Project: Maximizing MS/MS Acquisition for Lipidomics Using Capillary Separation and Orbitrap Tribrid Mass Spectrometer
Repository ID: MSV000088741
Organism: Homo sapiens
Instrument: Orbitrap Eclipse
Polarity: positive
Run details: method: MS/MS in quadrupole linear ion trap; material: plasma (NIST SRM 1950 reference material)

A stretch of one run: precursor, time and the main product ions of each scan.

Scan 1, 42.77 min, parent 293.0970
peakList <- data.frame(x = c(56.9350, 58.9560, 69.0620, 83.0890, 101.1340, 123.0571, 148.9350, 176.9790, 209.1960, 236.9400),
  I = c(823, 1288, 988, 1023, 10000, 8667, 2354, 750, 609, 595))

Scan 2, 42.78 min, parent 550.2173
peakList <- data.frame(x = c(223.0891, 238.9581, 239.9850, 241.0910, 357.0050, 383.7130, 384.7530, 426.8701, 468.8430, 510.9290),
  I = c(652, 595, 800, 681, 1060, 549, 10000, 6060, 3499, 1246))

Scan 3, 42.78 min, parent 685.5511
peakList <- data.frame(x = c(91.0330, 299.2831, 303.2570, 358.9270, 359.2350, 360.0360, 383.3300, 429.9861, 570.2150, 570.6071),
  I = c(836, 638, 3654, 678, 652, 1518, 1116, 789, 659, 10000))

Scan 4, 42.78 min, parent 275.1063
peakList <- data.frame(x = c(56.9200, 81.0670, 95.1090, 105.0400, 123.0410, 135.0510, 149.0831, 162.9350, 197.0661, 257.1040),
  I = c(2074, 1662, 2050, 10000, 3751, 1672, 2314, 1591, 3745, 3550))

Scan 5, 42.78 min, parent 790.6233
peakList <- data.frame(x = c(86.0760, 88.0890, 142.0011, 184.0381, 184.9211, 185.9861, 607.4830, 649.5291, 731.5250),
  I = c(648, 296, 2539, 10000, 2115, 1378, 424, 220, 482))

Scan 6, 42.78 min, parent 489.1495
peakList <- data.frame(x = c(105.0101, 119.0790, 123.1121, 148.9501, 234.1610, 401.1110, 411.0850, 411.3890, 418.9880, 489.1560),
  I = c(2179, 342, 1087, 494, 339, 739, 387, 493, 1218, 10000))

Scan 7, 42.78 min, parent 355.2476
peakList <- data.frame(x = c(56.9691, 72.9771, 90.9810, 165.1310, 221.1240, 249.0571, 267.1381, 268.9520, 277.1271, 285.0100),
  I = c(2878, 6196, 5386, 806, 780, 2783, 2008, 1598, 930, 10000))

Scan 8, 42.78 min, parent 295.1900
peakList <- data.frame(x = c(56.9631, 72.9840, 90.9850, 137.1440, 161.0000, 175.1171, 221.1700, 225.0181, 227.0910, 249.1540),
  I = c(1390, 2354, 2385, 272, 290, 268, 497, 10000, 1570, 560))

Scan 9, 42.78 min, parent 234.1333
peakList <- data.frame(x = c(44.9260, 54.9200, 56.9711, 83.0980, 100.9560, 110.9560, 147.0811, 155.0910, 173.0060, 217.0880),
  I = c(1752, 1235, 1365, 2399, 1479, 5215, 1070, 6787, 9712, 10000))

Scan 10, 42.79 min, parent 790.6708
peakList <- data.frame(x = c(88.0880, 104.0260, 142.0940, 184.0531, 185.0400, 186.0020, 607.4830),
  I = c(348, 220, 2415, 10000, 2734, 742, 213))

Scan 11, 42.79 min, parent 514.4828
peakList <- data.frame(x = c(88.1040, 100.0780, 356.3130, 356.7230, 357.1420, 370.9660, 384.6990, 398.8380, 399.6860, 426.6990),
  I = c(10000, 890, 305, 828, 331, 464, 2142, 461, 676, 300))

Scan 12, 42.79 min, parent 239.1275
peakList <- data.frame(x = c(56.9751, 73.0290, 90.9770, 94.9870, 105.0620, 109.1410, 122.9771, 161.0330, 163.0610, 221.0860),
  I = c(3404, 1786, 7598, 1852, 4550, 2469, 2233, 1922, 1829, 10000))

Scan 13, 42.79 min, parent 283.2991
peakList <- data.frame(x = c(54.9660, 56.9510, 69.0431, 70.9980, 83.0330, 88.0340, 142.1230),
  I = c(1025, 436, 274, 246, 270, 3713, 10000))

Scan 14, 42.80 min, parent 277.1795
peakList <- data.frame(x = c(57.0221, 57.9530, 59.9530, 158.0871, 190.0021, 218.0101, 221.1460, 221.8740, 222.2181, 236.1020),
  I = c(5220, 2367, 4419, 2598, 3120, 2556, 2537, 2302, 2930, 10000))

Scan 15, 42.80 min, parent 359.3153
peakList <- data.frame(x = c(81.0250, 85.0690, 94.9941, 99.0831, 100.0780, 109.0460, 137.0210, 177.0880, 270.0651, 341.1670),
  I = c(687, 677, 891, 10000, 3313, 831, 556, 750, 1616, 1610))

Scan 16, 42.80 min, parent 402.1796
peakList <- data.frame(x = c(99.0431, 100.0360, 171.0520, 221.0970, 222.0341, 225.0480, 226.0551, 239.0820, 239.9100, 296.1291),
  I = c(10000, 3772, 2460, 2837, 4116, 6191, 7153, 3479, 2751, 5718))

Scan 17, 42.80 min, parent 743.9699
peakList <- data.frame(x = c(412.7380, 427.7090, 454.8560, 469.7580, 496.7730, 511.7680, 525.9620, 538.9210, 578.8450, 620.9340),
  I = c(4924, 3022, 4365, 2935, 3701, 7563, 1982, 8843, 1954, 10000))

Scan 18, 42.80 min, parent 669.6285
peakList <- data.frame(x = c(95.0660, 109.0521, 148.0480, 160.9420, 162.0190, 175.1731, 369.2920, 370.3800, 371.3370, 372.3090),
  I = c(792, 1241, 1600, 1075, 1407, 787, 2384, 6543, 10000, 4558))

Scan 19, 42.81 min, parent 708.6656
peakList <- data.frame(x = c(287.0520, 366.9830, 398.7161, 401.2591, 409.4550, 427.8441, 482.5870, 551.5360, 574.0420, 655.7661),
  I = c(5386, 5232, 10000, 4902, 6825, 9227, 5734, 5788, 8020, 6938))

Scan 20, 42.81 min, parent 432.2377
peakList <- data.frame(x = c(69.0200, 90.9960, 98.8700, 107.1480, 119.0161, 129.1110, 133.0281, 135.0560, 147.0320, 362.0301),
  I = c(314, 323, 513, 338, 10000, 440, 632, 3525, 707, 602))

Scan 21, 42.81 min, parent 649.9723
peakList <- data.frame(x = c(357.7540, 399.8080, 423.8080, 465.6990, 465.9991, 508.0410, 522.6950, 523.0450, 549.9760, 581.8500),
  I = c(1936, 1663, 2854, 2040, 3542, 9658, 3743, 2388, 10000, 2029))

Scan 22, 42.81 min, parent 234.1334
peakList <- data.frame(x = c(54.9831, 56.8941, 81.0731, 95.0900, 101.0680, 122.9811, 133.0641, 179.0970, 217.1220, 218.0590),
  I = c(519, 9702, 650, 1071, 536, 1270, 518, 10000, 619, 558))

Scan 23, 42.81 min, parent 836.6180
peakList <- data.frame(x = c(184.0101, 537.5131, 538.5410, 539.5710, 553.5080, 564.6171, 565.5430, 578.6010, 579.6171, 655.5991),
  I = c(10000, 815, 1720, 1787, 823, 2734, 3535, 1703, 1982, 775))

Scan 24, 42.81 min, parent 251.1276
peakList <- data.frame(x = c(56.9271, 58.9660, 95.0521, 99.0320, 120.0330, 149.0551, 153.0800, 195.0821, 205.1660, 233.1330),
  I = c(1196, 10000, 935, 2610, 809, 2661, 708, 523, 367, 587))

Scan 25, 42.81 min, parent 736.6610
peakList <- data.frame(x = c(74.0580, 88.1041, 184.0360, 185.0460, 510.9090, 551.2421, 607.5180, 619.9100, 658.9821, 659.4150),
  I = c(4392, 10000, 5034, 2355, 1763, 1375, 1284, 1855, 2024, 1326))

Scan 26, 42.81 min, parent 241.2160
peakList <- data.frame(x = c(54.9261, 57.0000, 68.9591, 83.1070, 97.0521, 108.9990, 180.9800, 185.0900, 199.0580, 222.9750),
  I = c(6475, 10000, 6001, 8866, 4545, 3975, 3953, 5344, 4755, 6121))

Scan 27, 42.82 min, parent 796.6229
peakList <- data.frame(x = c(86.0690, 95.0410, 184.0331, 185.1100, 523.4620, 524.5570, 541.5311, 551.6041, 552.4580, 552.8271),
  I = c(493, 332, 10000, 1597, 938, 1315, 293, 447, 572, 493))

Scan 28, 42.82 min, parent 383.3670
peakList <- data.frame(x = c(73.0451, 91.0090, 99.0800, 148.9330, 221.0721, 225.0950, 227.0100, 239.0961, 299.0150, 357.7260),
  I = c(1628, 1527, 1515, 1996, 3140, 10000, 1583, 4160, 1926, 2698))

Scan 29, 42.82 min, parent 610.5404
peakList <- data.frame(x = c(73.0080, 97.0861, 285.0830, 298.9690, 311.2780, 313.2381, 355.1410, 575.4830, 592.5670, 610.5380),
  I = c(1376, 616, 1052, 1091, 623, 2073, 5098, 2338, 793, 10000))

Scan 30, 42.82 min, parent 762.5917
peakList <- data.frame(x = c(86.0300, 125.0130, 184.0880, 185.0680, 186.1100),
  I = c(506, 277, 10000, 2444, 977))

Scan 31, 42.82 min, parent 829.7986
peakList <- data.frame(x = c(95.1260, 184.0880, 354.9990, 523.8491, 524.4811, 525.5210, 570.6591, 571.5830, 572.6970, 648.4540),
  I = c(1028, 2673, 745, 763, 2671, 4219, 1663, 9463, 10000, 1510))

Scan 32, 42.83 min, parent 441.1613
peakList <- data.frame(x = c(99.0540, 102.0290, 159.0241, 352.0270, 354.6740, 357.0520, 370.2160, 381.3031, 398.7460, 423.1970),
  I = c(10000, 522, 1135, 3040, 607, 1133, 455, 843, 716, 433))

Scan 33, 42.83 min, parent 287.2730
peakList <- data.frame(x = c(56.9540, 69.0550, 81.0400, 95.0530, 99.0581, 111.0920, 135.0790, 147.0981, 161.0500, 175.0820),
  I = c(5065, 10000, 5683, 6823, 7967, 4954, 7973, 5800, 6082, 6075))

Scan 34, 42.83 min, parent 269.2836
peakList <- data.frame(x = c(54.9030, 56.9741, 69.0520, 71.0020, 81.0420, 83.0100, 85.0900, 97.0891, 99.0611, 123.0070),
  I = c(2452, 1292, 744, 469, 907, 840, 399, 727, 10000, 420))

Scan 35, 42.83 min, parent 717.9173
peakList <- data.frame(x = c(184.0081, 384.7641, 386.8980, 426.7111, 443.8500, 470.7580, 512.9581, 523.7550, 580.8231, 608.0421),
  I = c(6104, 4431, 6055, 4727, 4307, 8379, 10000, 7383, 5732, 7788))

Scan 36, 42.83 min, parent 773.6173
peakList <- data.frame(x = c(86.0560, 124.9820, 184.0600, 185.0790, 220.9540, 224.9840, 238.9200, 239.2250, 382.7860, 508.8820),
  I = c(387, 1338, 10000, 1199, 409, 714, 484, 376, 441, 714))

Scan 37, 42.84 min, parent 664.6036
peakList <- data.frame(x = c(369.3410, 414.6850, 495.2820, 496.2721, 498.8690, 513.8480, 540.9470, 552.3491, 608.4241, 622.9031),
  I = c(3000, 2419, 5132, 10000, 2466, 3167, 3779, 9155, 4285, 2820))

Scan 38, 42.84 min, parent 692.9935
peakList <- data.frame(x = c(147.0210, 161.0710, 369.4560, 382.8970, 424.8320, 466.8920, 508.9100, 523.8920, 551.0101, 582.9220),
  I = c(1879, 1450, 10000, 2012, 2815, 3435, 4009, 4451, 9150, 2600))

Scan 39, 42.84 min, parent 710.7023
peakList <- data.frame(x = c(74.0550, 80.9680, 84.9151, 95.0600, 97.1080, 205.1781, 381.3340, 437.1940, 591.6460, 675.6340),
  I = c(10000, 579, 839, 944, 1526, 499, 2111, 705, 1220, 440))

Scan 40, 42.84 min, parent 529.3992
peakList <- data.frame(x = c(85.0851, 85.9970, 102.1340, 103.1240, 184.0330, 346.2630, 469.2590, 511.4701),
  I = c(357, 509, 4138, 890, 10000, 411, 219, 1956))

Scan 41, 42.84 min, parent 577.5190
peakList <- data.frame(x = c(69.0080, 71.0710, 81.1021, 83.0331, 85.0721, 95.0660, 97.1210, 109.0790, 121.0680, 265.2931),
  I = c(3935, 5419, 6772, 7170, 4734, 10000, 7010, 5742, 3315, 4709))

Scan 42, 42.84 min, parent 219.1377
peakList <- data.frame(x = c(54.9841, 83.0210, 100.0991, 101.0300, 111.0061, 112.0040, 129.1440, 155.0800, 156.1501, 174.0650),
  I = c(2162, 3164, 10000, 2365, 3882, 4883, 1552, 2115, 6353, 3196))

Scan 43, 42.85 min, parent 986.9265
peakList <- data.frame(x = c(102.0790, 147.0050, 198.1260, 204.9440, 215.0550, 287.0930, 303.3310, 321.2291, 338.3900, 371.8730),
  I = c(3289, 6069, 2869, 2773, 3696, 3657, 3113, 5801, 10000, 2610))

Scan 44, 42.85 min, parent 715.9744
peakList <- data.frame(x = c(356.6830, 384.6600, 426.8870, 468.8521, 510.7830, 511.1530, 514.8030, 542.9630, 578.8740, 606.0300),
  I = c(4304, 9800, 10000, 9751, 4719, 5488, 3066, 4065, 6245, 4688))

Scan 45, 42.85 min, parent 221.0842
peakList <- data.frame(x = c(57.0170, 72.9861, 75.0220, 91.0930, 93.0520, 95.0841, 121.0930, 149.0540, 177.0520, 208.9120),
  I = c(580, 1731, 610, 1201, 1019, 474, 391, 10000, 537, 713))

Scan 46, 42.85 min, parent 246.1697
peakList <- data.frame(x = c(54.9580, 57.0751, 68.9650, 83.1111, 97.0680, 98.9710, 111.0220, 115.0220, 146.9471, 161.8900),
  I = c(4099, 1389, 6733, 1926, 1959, 2140, 2175, 10000, 1725, 1373))

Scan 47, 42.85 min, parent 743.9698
peakList <- data.frame(x = c(184.0650, 286.2921, 286.9080, 498.7770, 513.7661, 527.7330, 539.8641, 540.8391, 541.1440, 622.7380),
  I = c(2847, 10000, 986, 1809, 1373, 980, 1365, 2878, 2078, 3396))

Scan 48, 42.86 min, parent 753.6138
peakList <- data.frame(x = c(184.0511, 185.0070, 186.0850, 570.5681),
  I = c(10000, 2751, 1015, 607))

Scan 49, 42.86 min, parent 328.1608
peakList <- data.frame(x = c(56.9290, 73.0120, 91.0480, 98.9530, 111.0080, 221.0461, 225.0441, 226.9070, 233.9040, 239.0880),
  I = c(761, 1052, 548, 1437, 403, 6523, 2869, 368, 385, 10000))

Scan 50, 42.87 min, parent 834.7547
peakList <- data.frame(x = c(147.0660, 184.1010, 535.3391, 561.4551, 563.4580, 570.6251, 592.5100, 651.5910, 775.5310),
  I = c(238, 10000, 257, 247, 262, 345, 451, 1206, 729))

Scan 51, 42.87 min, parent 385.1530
peakList <- data.frame(x = c(72.9700, 91.0480, 148.9541, 223.0840, 225.0500, 227.0231, 238.9601, 241.0121, 301.0500, 358.9020),
  I = c(3054, 2229, 3052, 3071, 6260, 10000, 2576, 4915, 3447, 2686))

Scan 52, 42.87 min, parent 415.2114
peakList <- data.frame(x = c(73.0500, 111.0950, 119.1021, 120.0591, 128.9801, 147.0230, 202.0021, 271.8340, 345.8280, 346.2060),
  I = c(522, 536, 10000, 6157, 879, 584, 369, 423, 888, 713))

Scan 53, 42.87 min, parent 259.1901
peakList <- data.frame(x = c(69.0260, 81.0620, 95.0560, 109.0680, 119.0660, 122.9690, 133.0330, 146.9931, 161.1290, 175.0430),
  I = c(3386, 4185, 4866, 3017, 5618, 5007, 8213, 10000, 3797, 4881))

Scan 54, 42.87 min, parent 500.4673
peakList <- data.frame(x = c(58.9680, 74.0890, 102.1050, 117.1540, 185.1881, 203.1410, 429.4071, 440.4561),
  I = c(274, 10000, 1018, 215, 392, 1575, 279, 222))

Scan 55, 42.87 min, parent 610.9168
peakList <- data.frame(x = c(239.2140, 284.7861, 299.2240, 355.0790, 356.1290, 426.8891, 468.6740, 510.8650, 514.8021, 542.8751),
  I = c(1420, 1731, 1376, 8115, 10000, 3359, 1646, 3059, 1870, 1705))

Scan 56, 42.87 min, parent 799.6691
peakList <- data.frame(x = c(86.0011, 125.0531, 184.1171, 185.0680, 311.0951, 563.2740),
  I = c(411, 388, 10000, 500, 1036, 278))

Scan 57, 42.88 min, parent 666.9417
peakList <- data.frame(x = c(95.1111, 109.1190, 135.1680, 147.1001, 149.1470, 161.0981, 175.0910, 233.2061, 243.2081, 369.3800),
  I = c(412, 408, 724, 1077, 496, 1124, 558, 417, 651, 10000))

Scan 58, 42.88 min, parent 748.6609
peakList <- data.frame(x = c(74.0180, 83.0820, 100.0340, 184.0460, 185.0630, 385.3101, 390.6720, 428.0881, 544.8050, 748.6640),
  I = c(6602, 568, 6553, 10000, 1019, 999, 715, 676, 690, 4941))

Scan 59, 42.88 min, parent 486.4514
peakList <- data.frame(x = c(59.0720, 59.9420, 88.0950, 102.0721, 139.1080, 264.9140, 402.7450, 406.7400, 430.6620, 486.4451),
  I = c(784, 10000, 605, 1532, 416, 414, 494, 693, 352, 1604))

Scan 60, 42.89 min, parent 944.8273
peakList <- data.frame(x = c(88.0970, 237.0850, 356.8791, 508.1250, 527.9140, 683.4430, 692.7200, 760.5690, 890.7150, 926.8950),
  I = c(10000, 2769, 1692, 1836, 1378, 1350, 1953, 1636, 1685, 1431))

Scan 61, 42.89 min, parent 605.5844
peakList <- data.frame(x = c(67.0071, 81.0570, 95.1290, 109.1281, 111.1170, 135.1451, 299.3210, 346.3191, 570.6780, 605.5840),
  I = c(1147, 1140, 2527, 1669, 836, 807, 4473, 3350, 3767, 10000))

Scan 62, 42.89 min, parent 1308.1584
peakList <- data.frame(x = c(295.0680, 303.3440, 370.3021, 477.3540, 612.0850, 613.7950, 659.8170, 671.5521, 671.9780, 985.4350),
  I = c(975, 811, 1483, 753, 2228, 743, 1112, 10000, 6118, 997))

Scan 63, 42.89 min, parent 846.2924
peakList <- data.frame(x = c(148.9960, 221.1190, 224.9660, 239.0700, 286.3371, 295.0211, 299.0680, 369.2020, 547.5410, 575.3511),
  I = c(2041, 8110, 2664, 10000, 2433, 3691, 8203, 3743, 1969, 2202))

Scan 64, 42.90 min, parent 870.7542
peakList <- data.frame(x = c(81.0680, 184.0330, 265.1421, 571.5890, 573.4880, 575.4160, 597.5930, 599.8050, 620.7701, 870.7590),
  I = c(1501, 1793, 1335, 1160, 4470, 1497, 1505, 1379, 1394, 10000))

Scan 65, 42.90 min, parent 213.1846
peakList <- data.frame(x = c(55.0100, 56.9480, 68.9881, 80.9741, 83.0290, 99.0820, 111.0751, 126.0420, 141.0081, 157.0740),
  I = c(6642, 6712, 10000, 2973, 4099, 4581, 4485, 3222, 4219, 4845))

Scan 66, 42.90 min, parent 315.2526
peakList <- data.frame(x = c(57.0190, 71.0560, 81.0220, 91.0490, 97.0701, 121.1011, 139.0421, 149.0361, 203.0380, 226.0660),
  I = c(3767, 3052, 2390, 2842, 2317, 5581, 10000, 2747, 8608, 3250))

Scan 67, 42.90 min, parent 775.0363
peakList <- data.frame(x = c(314.3270, 315.3330, 383.7180, 425.7440, 467.7870, 509.8400, 513.7640, 541.9470, 577.9200, 714.9330),
  I = c(6353, 10000, 4124, 4009, 3711, 8013, 3577, 3943, 3733, 4277))

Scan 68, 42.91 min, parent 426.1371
peakList <- data.frame(x = c(71.1040, 85.0520, 99.0900, 101.0380, 228.9950, 271.0921, 349.0020, 355.7810, 357.6541, 383.7220),
  I = c(660, 864, 575, 1415, 3992, 3247, 804, 10000, 769, 2554))

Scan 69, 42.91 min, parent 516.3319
peakList <- data.frame(x = c(74.0510, 85.0961, 88.0750, 102.1291, 127.1451, 327.1420, 355.2150, 415.1760, 481.2740, 516.3311),
  I = c(297, 727, 996, 10000, 596, 516, 1730, 483, 374, 1123))

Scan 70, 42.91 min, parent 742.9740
peakList <- data.frame(x = c(184.1690, 411.7430, 425.9100, 426.9350, 453.7521, 495.7900, 510.8210, 537.9500, 619.9531, 742.9720),
  I = c(2910, 4788, 2100, 1936, 3518, 3662, 10000, 7222, 6172, 8569))

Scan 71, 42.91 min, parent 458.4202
peakList <- data.frame(x = c(88.1060, 109.0940, 127.0570, 153.1391, 181.0770, 184.9770, 199.1890, 203.0330, 308.3531, 315.0181),
  I = c(4060, 2290, 10000, 2488, 2942, 1582, 2479, 3875, 6743, 1444))

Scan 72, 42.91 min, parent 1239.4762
peakList <- data.frame(x = c(369.2790, 462.7101, 470.5530, 511.8031, 533.1430, 539.0700, 619.8530, 620.7160, 621.0310, 686.9860),
  I = c(7217, 2678, 3345, 5239, 3704, 5317, 7886, 10000, 8281, 4561))

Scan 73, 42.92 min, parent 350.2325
peakList <- data.frame(x = c(74.0531, 99.0571, 133.0630, 161.0040, 163.9641, 171.1020, 234.1760, 252.2101, 294.1980, 350.2300),
  I = c(2249, 3088, 2642, 2683, 2039, 3105, 2888, 4055, 7700, 10000))

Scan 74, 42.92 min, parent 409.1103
peakList <- data.frame(x = c(56.9830, 69.0430, 123.0920, 228.8830, 229.2861, 271.0261, 289.0260, 307.0700, 348.9820, 352.7471),
  I = c(1553, 1028, 951, 9671, 1552, 10000, 1103, 1041, 997, 1130))

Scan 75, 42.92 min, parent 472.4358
peakList <- data.frame(x = c(70.9080, 88.0270, 102.1221, 231.0840, 235.0761, 356.7881, 374.3070, 374.8490, 384.9271, 454.4330),
  I = c(2125, 4858, 10000, 8830, 1939, 9016, 1962, 4421, 4350, 2043))

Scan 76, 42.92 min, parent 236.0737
peakList <- data.frame(x = c(55.9980, 56.9880, 57.9561, 95.0391, 104.0760, 133.0930, 135.0960, 141.0340, 180.1240, 219.0350),
  I = c(1215, 6789, 2558, 4800, 2108, 1080, 975, 6980, 5270, 10000))

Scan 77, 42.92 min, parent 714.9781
peakList <- data.frame(x = c(383.7981, 425.8150, 440.8850, 467.8460, 509.9680, 513.7960, 541.7520, 562.9670, 577.9380, 604.9810),
  I = c(7207, 8296, 3755, 5918, 10000, 3264, 2949, 2532, 6514, 4260))

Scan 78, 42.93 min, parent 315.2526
peakList <- data.frame(x = c(54.9310, 57.0170, 81.0360, 122.0780, 123.1001, 138.9931, 139.9760, 203.0470, 204.0960, 216.1131),
  I = c(6758, 8716, 5312, 5459, 3838, 7119, 7808, 6689, 10000, 9614))

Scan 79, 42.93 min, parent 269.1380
peakList <- data.frame(x = c(56.9711, 71.0460, 83.0270, 88.0660, 99.0311, 99.9980, 111.0260, 158.1760, 227.9220, 235.2071),
  I = c(7168, 2135, 1514, 2325, 10000, 5537, 1299, 4048, 1591, 1284))

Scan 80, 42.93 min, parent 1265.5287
peakList <- data.frame(x = c(95.1031, 119.0730, 147.1000, 356.7001, 369.3311, 385.0110, 599.0870, 642.9401, 699.2401, 701.1700),
  I = c(4058, 3442, 5708, 3459, 10000, 3403, 4521, 2964, 3335, 2908))

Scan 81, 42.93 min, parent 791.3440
peakList <- data.frame(x = c(86.0540, 121.0591, 184.0910, 264.1721, 314.1380, 315.3560, 529.5770, 651.5051, 733.7480, 775.3800),
  I = c(491, 732, 10000, 377, 1384, 4849, 573, 1232, 593, 1512))

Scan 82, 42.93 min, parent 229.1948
peakList <- data.frame(x = c(54.9431, 69.0670, 83.0210, 88.1050, 100.0230, 108.0471, 114.0370, 115.1140, 150.9760, 229.1911),
  I = c(1063, 1805, 773, 988, 10000, 721, 986, 775, 837, 7148))

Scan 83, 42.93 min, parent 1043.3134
peakList <- data.frame(x = c(356.6840, 426.7070, 441.6980, 468.8540, 509.9741, 510.8781, 525.8981, 551.8281, 553.0040, 584.8760),
  I = c(2369, 2764, 1808, 3447, 1627, 5557, 4324, 1493, 10000, 3992))

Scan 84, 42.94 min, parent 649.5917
peakList <- data.frame(x = c(81.1040, 264.1311, 265.1690, 361.3800, 369.4030, 373.4071, 381.7090, 387.4570, 508.1610, 549.9060),
  I = c(10000, 4482, 3702, 6774, 4954, 6886, 6569, 4178, 4117, 5801))

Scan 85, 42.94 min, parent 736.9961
peakList <- data.frame(x = c(88.1230, 356.7521, 384.8700, 426.6870, 468.8651, 483.9090, 525.7900, 552.8850, 619.8230, 658.8911),
  I = c(10000, 3303, 1486, 1749, 2795, 1542, 1428, 1763, 1708, 3501))

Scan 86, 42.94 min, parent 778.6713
peakList <- data.frame(x = c(88.1070, 142.0840, 184.0290, 429.7060, 513.0090, 517.9670, 545.8931, 581.7541, 595.4830, 719.5030),
  I = c(5269, 8970, 10000, 4919, 4473, 4753, 5659, 5244, 7983, 5557))

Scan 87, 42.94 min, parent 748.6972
peakList <- data.frame(x = c(74.0840, 100.0270, 102.0440, 184.0290, 185.0621, 186.1450, 385.3940, 457.1950, 624.6780, 716.5910),
  I = c(2673, 6123, 464, 10000, 938, 643, 1636, 666, 1364, 447))

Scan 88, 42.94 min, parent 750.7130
peakList <- data.frame(x = c(85.1180, 100.1311, 102.1411, 146.9840, 361.2650, 390.3681, 427.6710, 524.0400, 607.4960, 626.5710),
  I = c(1185, 929, 10000, 443, 525, 445, 303, 387, 406, 1020))

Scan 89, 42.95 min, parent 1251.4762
peakList <- data.frame(x = c(354.9620, 356.7950, 469.7750, 496.7210, 537.0840, 538.8750, 618.7971, 619.1600, 619.9230, 621.0310),
  I = c(2244, 4790, 2164, 2756, 1949, 6445, 3430, 2686, 4126, 10000))

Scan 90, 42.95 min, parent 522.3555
peakList <- data.frame(x = c(85.0470, 86.0781, 97.0190, 108.9660, 184.0210, 339.3120, 419.0650, 429.1631, 462.2840, 504.3400),
  I = c(396, 699, 456, 358, 10000, 302, 304, 330, 341, 2024))

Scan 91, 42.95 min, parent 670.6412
peakList <- data.frame(x = c(81.0870, 83.0610, 95.0270, 109.0370, 111.0831, 135.0371, 150.0871, 371.3361, 372.3120, 373.4391),
  I = c(3529, 3405, 3908, 4664, 3275, 4079, 2452, 3879, 10000, 7326))

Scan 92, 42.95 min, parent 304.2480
peakList <- data.frame(x = c(54.9080, 69.0851, 70.9970, 81.0500, 88.0140, 99.0870, 111.1401, 113.0360, 187.1610, 199.1810),
  I = c(473, 4189, 443, 306, 468, 657, 10000, 1753, 289, 599))

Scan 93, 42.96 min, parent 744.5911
peakList <- data.frame(x = c(74.0091, 85.9970, 184.0421, 184.9991, 286.3080, 605.3630, 622.4280),
  I = c(381, 265, 10000, 331, 2776, 259, 280))

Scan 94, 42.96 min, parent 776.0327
peakList <- data.frame(x = c(384.8030, 426.9030, 468.7290, 483.9930, 510.9330, 514.8740, 543.0240, 578.9940, 605.9490, 715.9360),
  I = c(3508, 7383, 4094, 3135, 10000, 5825, 3650, 4839, 5942, 5029))

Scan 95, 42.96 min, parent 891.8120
peakList <- data.frame(x = c(95.1210, 590.7480, 591.4780, 592.6271, 593.6301, 594.5081, 602.5720, 603.6270, 604.7200, 623.5190),
  I = c(2695, 1910, 6992, 7920, 10000, 3374, 2499, 4890, 1973, 3574))

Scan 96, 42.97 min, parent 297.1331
peakList <- data.frame(x = c(54.9730, 56.9290, 72.9570, 81.1010, 91.0130, 97.1180, 225.0271, 226.1180, 227.0421, 283.0951),
  I = c(5078, 2327, 2661, 2815, 2238, 1812, 3428, 1602, 10000, 1763))

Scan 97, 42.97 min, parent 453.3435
peakList <- data.frame(x = c(83.0210, 102.0530, 149.1371, 209.0051, 227.0380, 336.0280, 336.3630, 355.6510, 435.2831, 435.9111),
  I = c(1146, 839, 689, 3004, 1078, 1218, 992, 795, 10000, 808))

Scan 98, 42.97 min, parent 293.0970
peakList <- data.frame(x = c(56.9960, 59.0211, 95.0330, 101.0110, 123.0331, 149.0150, 197.0900, 233.1161, 257.1620, 275.1050),
  I = c(1604, 1209, 818, 10000, 7329, 2742, 1041, 743, 645, 1586))

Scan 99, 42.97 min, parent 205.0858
peakList <- data.frame(x = c(92.9401, 95.9770, 119.0250, 121.9910, 124.0630, 133.1190, 148.8630, 149.8740, 177.8891, 187.7921),
  I = c(2815, 2793, 3252, 5938, 4944, 4368, 3657, 10000, 4207, 3201))

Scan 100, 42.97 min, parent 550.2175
peakList <- data.frame(x = c(221.1240, 222.9740, 239.1120, 240.0740, 241.1490, 356.8080, 384.7841, 426.8130, 468.8860, 510.9390),
  I = c(686, 571, 975, 972, 850, 3364, 10000, 5005, 3872, 1907))

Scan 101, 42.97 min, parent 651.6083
peakList <- data.frame(x = c(80.9940, 95.0410, 109.0740, 384.6660, 426.8900, 468.8300, 483.8400, 510.9710, 525.8510, 552.9930),
  I = c(1765, 1661, 1609, 3723, 3364, 6411, 3398, 6733, 4089, 10000))

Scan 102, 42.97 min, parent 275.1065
peakList <- data.frame(x = c(57.0480, 105.0021, 109.0861, 123.0590, 135.0580, 149.1430, 165.1661, 197.0070, 201.0130, 257.1891),
  I = c(2173, 10000, 2134, 3643, 1731, 2435, 1400, 5894, 1422, 3813))

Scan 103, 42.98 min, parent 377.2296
peakList <- data.frame(x = c(71.0551, 74.0711, 81.0890, 95.0080, 102.1180, 135.0271, 177.0340, 178.9860, 335.2951, 336.2860),
  I = c(1144, 870, 894, 945, 10000, 1249, 883, 981, 1135, 6431))

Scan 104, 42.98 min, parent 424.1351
peakList <- data.frame(x = c(57.0501, 88.9560, 99.0240, 133.0731, 239.2661, 263.1470, 351.9991, 353.7430, 381.7801, 395.8950),
  I = c(579, 872, 10000, 850, 845, 688, 891, 4146, 2678, 646))

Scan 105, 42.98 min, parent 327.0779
peakList <- data.frame(x = c(56.9680, 69.0521, 72.9821, 98.9340, 154.0611, 221.1201, 225.1020, 234.0070, 239.0560, 251.8911),
  I = c(811, 707, 959, 1617, 702, 6743, 2510, 628, 10000, 535))

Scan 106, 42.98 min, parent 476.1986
peakList <- data.frame(x = c(142.0730, 148.9440, 202.0410, 223.1350, 226.0270, 227.1261, 228.0430, 239.9760, 300.9500, 371.9930),
  I = c(10000, 6533, 9409, 5747, 6348, 5464, 5229, 5078, 5781, 8101))

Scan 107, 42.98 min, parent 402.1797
peakList <- data.frame(x = c(99.0311, 171.0920, 221.1461, 222.0930, 225.1010, 226.0040, 239.1870, 240.0571, 296.0350, 300.1400),
  I = c(6758, 2871, 3052, 6162, 10000, 9575, 4507, 6836, 8516, 3674))

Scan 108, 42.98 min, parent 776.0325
peakList <- data.frame(x = c(387.0500, 428.8770, 470.8370, 512.8400, 513.4130, 516.7150, 544.9171, 580.9290, 608.0530, 717.9850),
  I = c(2937, 4802, 5059, 10000, 3059, 5288, 7876, 6152, 6191, 7021))

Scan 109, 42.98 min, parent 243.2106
peakList <- data.frame(x = c(56.9761, 81.0990, 94.9970, 109.0300, 113.0650, 121.0190, 133.0990, 135.0640, 147.1590, 187.0170),
  I = c(7158, 8305, 10000, 6033, 6492, 6222, 6946, 7339, 9823, 5966))

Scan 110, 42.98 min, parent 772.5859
peakList <- data.frame(x = c(149.0200, 166.9951, 184.0860, 221.0760, 225.1190, 239.0790, 295.1820, 299.1210, 369.0521, 772.5891),
  I = c(488, 359, 10000, 1458, 828, 1713, 806, 1016, 558, 1117))

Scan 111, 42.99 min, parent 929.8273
peakList <- data.frame(x = c(221.2791, 340.4120, 577.6280, 600.4530, 605.4911, 606.5361, 628.6770, 629.6650, 631.3821, 929.8340),
  I = c(1034, 1117, 930, 1137, 1953, 1731, 1559, 1566, 861, 10000))

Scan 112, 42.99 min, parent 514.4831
peakList <- data.frame(x = c(74.0670, 88.0831, 100.1080, 356.8900, 370.8681, 374.8371, 399.4620, 399.8921, 426.7740, 430.8720),
  I = c(641, 10000, 963, 964, 355, 639, 371, 598, 949, 369))

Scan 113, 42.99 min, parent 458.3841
peakList <- data.frame(x = c(73.9920, 85.1100, 88.0550, 127.1020, 153.0641, 180.8921, 181.2291, 199.1670, 202.9370, 308.0770),
  I = c(1201, 1699, 2407, 10000, 1312, 2330, 1799, 1880, 2380, 1239))

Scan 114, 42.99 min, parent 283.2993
peakList <- data.frame(x = c(54.9590, 56.9251, 69.0461, 71.0850, 83.0680, 88.0670, 97.0441, 142.0800),
  I = c(1254, 533, 327, 216, 293, 3875, 257, 10000))

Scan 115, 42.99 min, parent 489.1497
peakList <- data.frame(x = c(73.0160, 73.9851, 104.9911, 119.1530, 122.9620, 393.1251, 400.9020, 411.0910, 419.0461, 472.0810),
  I = c(1854, 2001, 10000, 2579, 5578, 1617, 1971, 8834, 3624, 1892))

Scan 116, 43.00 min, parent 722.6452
peakList <- data.frame(x = c(73.9671, 75.0670, 88.0771, 123.0660, 184.1450, 361.3941, 364.2370, 369.2320, 600.4150, 618.0290),
  I = c(10000, 623, 602, 515, 590, 1171, 751, 537, 544, 627))

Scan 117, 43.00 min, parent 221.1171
peakList <- data.frame(x = c(56.9280, 73.0011, 74.0120, 88.1090, 91.0210, 92.0670, 96.0950, 136.9100, 165.9581, 180.1150),
  I = c(940, 10000, 6245, 959, 8862, 4741, 1196, 673, 1153, 1536))

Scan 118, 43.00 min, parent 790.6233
peakList <- data.frame(x = c(88.0470, 125.0210, 142.0921, 184.0891, 185.0130, 185.9880, 731.4800),
  I = c(518, 296, 1952, 10000, 2002, 803, 649))
